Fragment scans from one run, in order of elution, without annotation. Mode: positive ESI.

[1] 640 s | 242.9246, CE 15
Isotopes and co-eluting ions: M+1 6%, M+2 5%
m/z (Th) = 102.8555 104.0869 105.9126 107.1049 117.8447 120.0288 127.1200 127.9220 130.9379 141.1300 145.1331 149.9807 150.1038 153.1726 155.0903 158.0850 158.0959 163.1809 165.0699 165.1725 167.0627 167.9501 173.0879 182.9648 186.1313 190.9851 194.0623 195.9128 201.8726 202.1194 212.2335 213.1374 214.0305 226.7807 229.1102 241.2904
Relative intensity = 500 999 435 457 457 650 630 739 587 696 478 565 609 521 521 565 500 435 696 476 609 848 431 739 521 718 630 457 630 630 913 674 978 630 848 565

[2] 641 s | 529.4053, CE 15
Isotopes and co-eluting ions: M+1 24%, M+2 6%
m/z (Th) = 106.9507 115.0040 124.9240 132.9874 149.9939 153.1286 189.9836 192.9678 199.0136 227.0243 228.9184 234.9731 268.1027 290.0896 305.2394 311.1270 315.7135 329.7535 343.7877 349.7725 350.7664 351.8109 356.7267 367.7909 402.0432 419.3435 428.9834 449.7202 461.1140 477.8671 480.8980 488.2338 494.2115 497.3402 505.0514 529.4070
Relative intensity = 143 29 33 34 43 45 42 45 28 35 46 29 69 28 55 29 45 38 50 36 29 27 42 34 28 29 28 39 28 34 57 66 34 35 36 999

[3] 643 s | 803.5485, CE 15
m/z (Th) = 122.9244 122.9289 136.9634 172.9636 176.0702 184.0740 200.8615 204.0053 226.9535 231.0629 242.8386 244.8483 264.9330 294.9412 294.9663 305.0312 310.7662 312.8733 326.8811 378.8952 406.8109 413.2596 413.2693 415.2803 417.0331 447.1331 447.2339 458.7894 530.7676 541.9257 560.8370 566.2983 688.9512 729.5318 740.6200 746.3837
Relative intensity = 400 392 999 210 252 200 305 272 347 251 210 347 263 231 263 410 294 252 242 421 263 358 221 505 294 337 210 294 221 221 273 284 284 494 231 221

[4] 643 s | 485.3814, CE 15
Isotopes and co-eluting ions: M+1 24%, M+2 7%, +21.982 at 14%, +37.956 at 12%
m/z (Th) = 129.9873 133.0867 158.9634 185.8895 214.0092 216.8309 218.0711 236.9697 296.3412 341.0379 345.1674 361.1717 398.2198 399.7761 416.9272 443.2412 443.3102 469.4347 485.3785
Relative intensity = 272 372 999 344 258 301 358 372 229 501 458 229 387 330 244 244 287 215 556

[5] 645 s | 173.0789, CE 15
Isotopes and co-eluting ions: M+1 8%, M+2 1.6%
m/z (Th) = 106.0542 106.0658 117.0568 118.0664 130.0683 132.0395 134.0979 139.0297 140.0499 142.0661 145.0769 149.0854 158.0970 159.0950 159.1062
Relative intensity = 300 420 619 739 500 360 420 332 819 315 999 619 639 659 480

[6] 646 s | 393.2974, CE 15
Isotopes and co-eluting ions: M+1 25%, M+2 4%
m/z (Th) = 154.1749 184.8903 191.0246 211.8112 223.0572 281.1696 284.1178 298.0513 302.2452 310.1883 311.1245 318.8712 340.3457 348.9522 358.6857 377.2122 380.1320 393.2926
Relative intensity = 172 198 181 164 276 198 146 129 276 370 293 129 224 181 190 198 198 999

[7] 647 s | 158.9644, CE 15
m/z (Th) = 118.0519 121.0766 129.0715 134.0584 143.0761 146.0799 147.0708 148.0674
Relative intensity = 870 935 805 966 677 483 515 999

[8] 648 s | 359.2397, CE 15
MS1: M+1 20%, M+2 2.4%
m/z (Th) = 117.1256 123.1448 135.8797 138.0804 144.1173 154.9691 157.0424 157.0835 157.8413 164.1712 176.9034 196.2330 200.0818 203.9367 203.9554 215.7734 228.9681 233.9522 242.1728 250.7920 256.1557 259.9457 260.1176 271.3381 276.1279 281.8699 288.8736 289.7398 290.2197 291.7857 297.1812 299.1243 306.7146 322.2311 356.0460 359.2404
Relative intensity = 29 33 39 31 30 31 50 32 37 80 30 33 37 34 47 42 66 35 35 39 40 64 42 70 47 31 45 30 31 31 31 50 33 39 31 999

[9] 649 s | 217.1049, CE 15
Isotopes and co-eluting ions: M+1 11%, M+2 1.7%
m/z (Th) = 107.0617 121.0890 124.0876 131.0477 132.1012 136.1099 141.0729 145.0780 149.1494 156.0815 157.0527 159.0509 161.1068 166.0276 171.1763 174.1034 200.1079 201.0955 217.1015 217.1071
Relative intensity = 407 428 770 407 984 685 385 920 321 321 407 359 557 383 385 813 471 385 999 692

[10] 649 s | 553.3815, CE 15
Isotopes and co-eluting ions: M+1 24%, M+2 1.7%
m/z (Th) = 107.0465 168.9848 180.0341 199.1350 214.0400 216.9223 227.1271 232.8103 237.9513 259.2520 265.9169 266.0703 266.8766 280.9608 283.2642 311.2896 316.7917 323.1219 323.9919 361.0891 366.8032 371.8641 422.7907 429.2919 440.2551 462.9406 466.9888 485.1781 486.8452 487.3130 494.1656 508.4702 514.2035 528.2937 538.4820 553.3790
Relative intensity = 19 19 21 14 15 16 24 31 13 20 13 24 16 20 20 16 22 24 20 14 20 18 33 16 32 18 16 25 20 18 32 24 25 24 36 999

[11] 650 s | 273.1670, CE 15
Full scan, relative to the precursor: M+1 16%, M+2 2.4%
m/z (Th) = 117.0573 121.0884 127.0571 145.0750 145.0897 149.9770 162.1038 170.8324 172.1030 175.1238 176.1419 180.0818 181.0869 183.0790 189.0862 196.1173 199.8222 200.1189 213.1091 222.8472 239.0542 245.1189 257.1776 259.0111 260.0858 273.1632 273.1711
Relative intensity = 391 257 171 281 196 184 220 205 306 232 489 428 220 538 245 184 254 205 281 440 184 220 318 171 232 571 999

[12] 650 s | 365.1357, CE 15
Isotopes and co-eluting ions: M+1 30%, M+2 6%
m/z (Th) = 120.0036 167.0754 192.1271 200.8647 217.1664 232.8103 233.0399 323.3195
Relative intensity = 500 389 555 416 999 635 527 555

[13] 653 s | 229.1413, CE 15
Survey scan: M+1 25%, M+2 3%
m/z (Th) = 100.0097 108.0301 109.0319 114.0325 118.9939 131.0171 133.9286 136.1686 137.9904 144.9525 145.1896 151.0988 154.0495 156.0709 160.1077 166.8080 168.2104 172.0829 173.9024 174.1297 175.8534 179.8757 187.0780 190.8371 195.0804 196.0493 196.1192 202.9123 203.1290 211.1354 213.8794 217.8456 219.8309 226.7675 226.9782 229.1380
Relative intensity = 300 428 284 357 557 243 500 471 585 243 371 295 441 414 300 271 999 414 314 485 528 742 357 414 428 370 271 357 357 257 271 285 371 742 471 542

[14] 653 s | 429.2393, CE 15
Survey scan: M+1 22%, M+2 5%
m/z (Th) = 100.9184 106.1119 107.9506 158.9626 173.0752 175.2074 196.1580 207.9013 224.9361 226.8695 227.0295 229.0639 235.9808 246.0880 271.8123 272.1496 283.2646 286.1516 289.1337 293.1379 311.2889 312.2952 344.1347 344.8156 363.0452 367.1158 370.3564 378.2518 378.7569 397.3169 397.8294 399.1164 401.1189 412.3190 415.1524 416.1511
Relative intensity = 360 400 440 979 300 380 640 500 380 397 879 680 320 999 580 340 840 460 480 380 420 340 619 360 540 400 300 939 680 300 619 659 440 740 320 568

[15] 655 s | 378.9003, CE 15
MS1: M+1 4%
m/z (Th) = 162.0889 170.9974 184.8851 184.8891 218.9557 249.1609 250.1190 297.6891 305.9732 311.1245 319.1887 322.1425 332.2228 357.7731
Relative intensity = 999 500 268 783 375 400 425 375 475 400 500 475 749 649

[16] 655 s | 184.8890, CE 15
m/z (Th) = 105.0456 107.0858 117.0720 119.0610 128.0646 129.0681 138.0341 144.0766 155.0739 157.0780 159.0817 159.0922 161.0971 172.1111
Relative intensity = 902 612 709 677 644 870 999 765 767 934 902 709 644 806

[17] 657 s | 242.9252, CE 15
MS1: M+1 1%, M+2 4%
m/z (Th) = 124.0852 132.0988 133.0772 137.0882 146.1010 147.0947 156.0684 157.0780 159.0943 162.1905 174.1246 175.0989 176.0259 177.1381 186.1276 188.0957 204.1458 206.0193 208.8314 208.9483 216.1362 227.2672 236.0461
Relative intensity = 624 674 999 549 575 350 475 745 549 350 549 425 450 799 524 350 350 375 524 624 799 999 450

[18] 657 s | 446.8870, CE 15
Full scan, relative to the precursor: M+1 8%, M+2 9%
m/z (Th) = 106.9514 126.9512 131.0131 158.9628 174.9398 176.0324 184.9753 242.9253 243.0002 243.0957 250.8002 252.8758 256.0633 266.3277 289.3084 293.3109 299.2055 299.2321 369.3059 407.2513 420.6547
Relative intensity = 499 318 500 976 386 431 999 454 500 545 341 818 500 341 386 318 568 522 409 431 704

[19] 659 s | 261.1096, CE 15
m/z (Th) = 106.0651 116.0481 124.9252 134.0869 135.0906 138.0875 143.0853 144.0791 148.0910 150.1172 158.0667 160.1125 161.0884 164.0704 174.1285 179.0938 179.1100 200.1435 202.0858 203.1158 223.0607 232.1145 244.8914 261.1090
Relative intensity = 666 824 574 375 724 500 999 394 624 400 375 350 999 700 375 524 350 448 424 474 398 524 700 400

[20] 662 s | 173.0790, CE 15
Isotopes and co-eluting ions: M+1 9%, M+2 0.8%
m/z (Th) = 117.0549 130.0683 131.0605 133.0636 133.0850 134.9795 135.1033 136.1133 144.0821 145.0836 145.0878 146.0713 148.1039 149.1120 159.0687 162.0795
Relative intensity = 579 762 473 841 999 526 473 394 946 517 403 447 762 789 605 394

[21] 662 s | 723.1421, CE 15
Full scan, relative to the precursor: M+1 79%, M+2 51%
m/z (Th) = 103.8749 122.9217 166.9501 200.8677 221.0769 240.8604 242.9202 255.7658 264.0331 311.7643 336.9818 337.8896 366.7732 377.1790 394.8445 394.8792 412.1019 412.7953 422.0763 428.8111 430.0609 452.8305 456.7094 545.2255 550.8383 580.7649 588.3506 589.3548 593.7773 623.3268 642.3759 653.2567 663.4402 689.3132 707.8826 716.3593
Relative intensity = 413 427 543 391 521 434 348 348 565 500 500 565 565 782 456 608 478 500 456 434 608 348 456 586 543 521 456 500 500 413 434 500 456 956 434 999

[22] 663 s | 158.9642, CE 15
m/z (Th) = 105.0456 144.0674
Relative intensity = 999 645

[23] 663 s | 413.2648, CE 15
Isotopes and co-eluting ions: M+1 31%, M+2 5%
m/z (Th) = 106.0666 135.0486 194.9655 201.1125 213.0096 256.9554 260.8627 262.8637 279.0206 295.0929 297.2494 297.2735 297.2812 299.2849 302.1481 355.2226 371.1519 375.1686 413.2656
Relative intensity = 673 449 999 428 306 550 347 510 326 306 387 274 896 571 571 326 428 775 638

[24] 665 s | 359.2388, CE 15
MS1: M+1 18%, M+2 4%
m/z (Th) = 115.9393 128.8843 136.1180 148.0869 160.1357 176.9855 190.8937 203.0253 210.0316 222.1904 223.2693 244.2660 247.1538 259.0386 259.8660 280.2707 282.0362 290.9873 292.3218 298.0464 310.9433 312.3012 314.1773 318.3321 324.7358 327.6922 329.9869 336.0732 338.0232 338.8427 343.6840 345.6572 352.0004 356.6646 359.2373 359.2441
Relative intensity = 128 131 113 113 105 147 135 184 120 233 143 147 124 105 169 207 105 173 113 147 113 139 150 105 147 113 274 101 116 116 101 135 113 120 999 920

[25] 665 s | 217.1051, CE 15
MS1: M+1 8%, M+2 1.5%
m/z (Th) = 106.0639 122.0847 123.1229 134.0739 134.0964 135.0919 143.0731 143.1768 144.0796 145.0698 149.1040 156.0827 160.0861 161.1137 176.0622 177.1369 186.0973 200.0044 200.1312 204.0838 217.1036
Relative intensity = 589 611 666 359 717 609 487 461 487 660 461 589 666 819 408 666 615 640 433 487 999

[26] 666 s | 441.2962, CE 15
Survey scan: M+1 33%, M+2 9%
m/z (Th) = 114.8940 143.0734 144.9031 225.0543 262.8437 265.0552 280.0411 307.9599 311.2548 315.1562 322.1298 325.9308 369.2067 373.1085 383.2339 397.1758 398.9622 399.1709 423.0962 441.2960
Relative intensity = 129 205 114 95 167 81 90 143 210 67 71 90 71 110 76 71 143 67 119 999

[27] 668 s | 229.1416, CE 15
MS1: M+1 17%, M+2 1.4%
m/z (Th) = 100.9548 101.9661 111.9660 116.8854 120.0796 123.9999 124.8447 130.0181 133.0772 133.1064 136.1711 138.9008 143.0134 146.0940 150.0690 155.2018 158.2002 161.9057 162.1028 167.0710 171.0373 172.0886 172.8333 185.1046 189.1192 189.1524 199.1036 207.1387 211.9128 212.2469 212.2723 212.9478 216.1428 223.7629 226.9550 229.1420
Relative intensity = 339 303 339 518 357 320 464 321 410 357 392 303 589 856 357 355 464 482 446 892 339 999 410 701 357 498 357 392 660 910 357 321 392 624 518 767

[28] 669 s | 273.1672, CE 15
m/z (Th) = 151.9619 177.1105 180.0797 182.0956 186.0666 190.0842 190.1003 190.1304 191.0175 203.7899 204.0916 216.1041 216.1190 229.1532 232.8361 259.1898 260.0408 273.1661
Relative intensity = 195 321 436 195 356 241 264 184 230 195 264 184 241 333 333 172 172 999

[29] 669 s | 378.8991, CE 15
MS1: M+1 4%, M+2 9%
m/z (Th) = 144.0817 157.0994 169.7890 184.8887 237.2060 243.0037 265.9861 291.8949 303.0797 303.1234 311.1225 335.4044 338.2014 338.2162 354.1744 363.1435 376.1343
Relative intensity = 200 166 222 155 211 278 166 244 155 189 155 999 389 178 166 244 366

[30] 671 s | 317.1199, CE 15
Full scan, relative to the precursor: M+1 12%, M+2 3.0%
m/z (Th) = 105.0714 107.9893 130.9705 137.0811 169.1026 182.8926 184.8843 194.0473 194.1170 234.1661 252.1078 260.1254 271.1049 271.1169 317.1198
Relative intensity = 348 413 562 369 408 348 521 760 586 999 543 369 326 391 543

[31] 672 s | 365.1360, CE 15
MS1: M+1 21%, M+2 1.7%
m/z (Th) = 147.0893 166.0753 168.9863 170.9419 177.0990 186.9087 199.0998 200.1188 222.9095 296.2007 302.3152 310.2422 321.1455 326.2101 333.2823 365.1367
Relative intensity = 359 640 461 384 999 384 589 717 487 487 820 640 487 410 666 820

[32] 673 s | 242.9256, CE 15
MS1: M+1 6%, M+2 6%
m/z (Th) = 104.0200 105.9211 113.0542 117.0532 118.9395 121.1592 131.0706 137.0934 142.1596 145.0909 146.0454 146.9687 156.0446 159.1595 162.1061 169.0648 171.0098 176.8547 182.8169 185.0865 187.1205 189.1014 192.0428 202.7681 202.8562 208.0928 215.7540 216.8718 218.0953 223.0278 225.8339 231.1538 235.2149 238.1224 238.2370 240.0509
Relative intensity = 387 419 935 532 919 450 838 338 725 338 548 578 886 677 564 548 580 596 709 467 838 677 902 387 516 467 354 467 451 403 644 612 741 483 548 999

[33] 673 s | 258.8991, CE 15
m/z (Th) = 108.0778 118.0531 138.0649 147.0258 162.1331 163.1032 163.9395 171.1809 176.0852 177.1046 218.1515 220.1289 243.3018 248.9948 255.3082
Relative intensity = 407 407 592 999 518 888 870 444 426 870 407 555 259 351 462

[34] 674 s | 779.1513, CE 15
m/z (Th) = 106.9522 122.9238 134.9497 234.8965 236.0495 243.0828 263.0594 278.7308 283.2697 302.2198 311.2404 341.2535 354.9352 371.1638 394.4234 395.7352 400.7671 429.4722 435.2963 454.1618 479.6515 483.0400 507.2958 507.3471 557.8105 561.9193 566.5726 591.3482 644.1495 645.5150 668.3373 690.2761 731.5616 763.3571 765.3575 779.1575
Relative intensity = 775 999 507 539 539 555 792 365 475 333 428 412 475 682 539 333 333 666 682 396 333 396 333 333 650 381 824 618 539 381 444 492 777 539 365 862

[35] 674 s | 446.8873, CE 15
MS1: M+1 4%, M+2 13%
m/z (Th) = 106.9484 112.8984 158.9653 174.9380 206.0337 222.2105 232.1225 238.8807 254.8779 254.9207 273.1743 276.7308 291.1484 320.3728 326.1265 327.3955 337.1578 363.8117 390.1208 430.2338
Relative intensity = 312 333 437 333 624 312 437 375 479 437 354 999 416 291 416 375 291 520 812 479

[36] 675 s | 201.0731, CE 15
m/z (Th) = 116.0586 118.0627 129.0444 143.0748 145.0660 145.0925 146.0389 146.0727 160.0861 172.0720 172.9052 175.0867 176.1085 176.1142 184.1065 185.0995 187.1119
Relative intensity = 492 203 275 652 333 275 203 999 405 290 232 246 605 271 261 275 261

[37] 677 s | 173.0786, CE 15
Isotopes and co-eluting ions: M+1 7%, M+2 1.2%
m/z (Th) = 100.1131 121.0751 128.0462 131.0856 132.0727 133.0648 135.1007 144.0791 145.0791 147.9528
Relative intensity = 966 552 999 500 733 500 533 866 666 566

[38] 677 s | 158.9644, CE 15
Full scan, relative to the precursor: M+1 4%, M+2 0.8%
m/z (Th) = 115.0547 131.4011
Relative intensity = 999 400

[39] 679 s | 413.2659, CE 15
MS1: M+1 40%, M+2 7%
m/z (Th) = 196.9332 265.1281 297.2776 299.1920 301.1380 319.7531 320.1583 337.7781 356.2207 371.2130 396.6849 410.7709
Relative intensity = 631 999 421 683 447 579 526 868 500 368 973 500

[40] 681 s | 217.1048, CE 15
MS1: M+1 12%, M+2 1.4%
m/z (Th) = 103.9699 105.0725 106.0100 106.0381 110.9844 111.9281 120.0831 121.1237 122.9576 124.9818 126.8750 134.8334 137.9016 145.0857 146.0455 146.0962 148.0824 150.1012 151.1189 158.0926 160.0879 165.1057 165.8586 167.0316 170.2015 175.2049 176.1085 177.2211 190.1064 196.7696 199.0660 203.1475 210.1905 213.1078 215.2500 217.1050
Relative intensity = 225 202 270 326 528 225 460 225 191 370 528 213 236 292 234 213 314 224 584 303 213 314 225 281 202 314 202 326 348 460 258 314 191 258 258 999

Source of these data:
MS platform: Waters SYNAPT G2-S
